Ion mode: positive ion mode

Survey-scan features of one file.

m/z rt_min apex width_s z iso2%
838.853 17.70 4.1e2 11 - -
498.909 17.70 3.9e2 12 - -
660.652 17.70 1.5e2 5 - -
226.956 17.71 5.6e2 12 - -
770.863 17.71 4.6e2 11 - -
562.532 17.72 1.4e2 4 - -
430.920 17.72 4.9e2 13 - -
622.620 17.73 1.8e2 5 - -
649.638 17.73 1.3e2 2 - -
616.580 17.75 1.2e2 5 - -
906.834 17.76 2.6e2 2 - -
632.610 17.76 1.6e2 3 - -
664.676 17.76 1.5e2 4 - -
630.594 17.76 1.4e2 10 - -
674.648 17.76 1.3e2 5 - -
608.615 17.77 2.1e2 7 - -
592.586 17.77 2.1e2 7 - -
604.574 17.77 1.8e2 5 - -
610.627 17.77 1.7e2 11 - -
576.555 17.77 1.6e2 9 - -
550.531 17.77 1.4e2 8 - -
536.518 17.77 1.2e2 4 - -
566.569 17.77 1.8e2 11 - -
660.642 17.77 1.6e2 4 - -
554.562 17.77 1.5e2 6 - -
636.648 17.78 1.9e2 7 - -
646.621 17.78 1.6e2 4 - -
552.553 17.78 1.5e2 6 - -
607.591 17.78 1.3e2 5 - -
591.566 17.78 1.2e2 4 - -
146.982 17.81 2.8e2 4 - -
102.034 17.82 3.1e2 2 - -
301.886 17.82 2.0e2 2 - -
190.984 17.82 1.7e2 2 - -
271.905 17.82 1.4e2 4 - -
149.958 17.83 5.0e2 3 - -
172.977 17.83 3.0e2 2 - -
304.895 17.84 1.7e2 4 - -
128.958 17.84 1.6e2 9 - -
147.974 17.84 1.5e2 4 - -
258.891 17.86 1.9e2 6 - -
141.960 17.87 9.0e2 50 - -
182.985 17.87 5.9e2 8 - -
287.894 17.88 2.9e2 4 - -
110.020 17.89 4.9e2 16 - -
172.963 17.89 4.7e2 3 - -
131.935 17.89 2.5e2 3 - -
174.958 17.89 1.8e2 3 - -
199.986 17.89 1.2e2 5 - -
158.964 17.91 7.3e2 20 - -
130.971 17.91 3.4e2 22 - -
147.972 17.92 1.2e2 8 - -
234.950 17.94 5.8e2 10 - -
385.833 17.95 1.4e2 4 - -
210.927 17.96 1.4e2 6 - -
193.926 17.97 2.1e2 14 - -
334.878 17.99 1.4e2 12 - -
113.966 18.08 4.9e2 26 - -
141.964 18.89 3.7e2 4 - -
158.963 19.43 1.3e2 4 - -
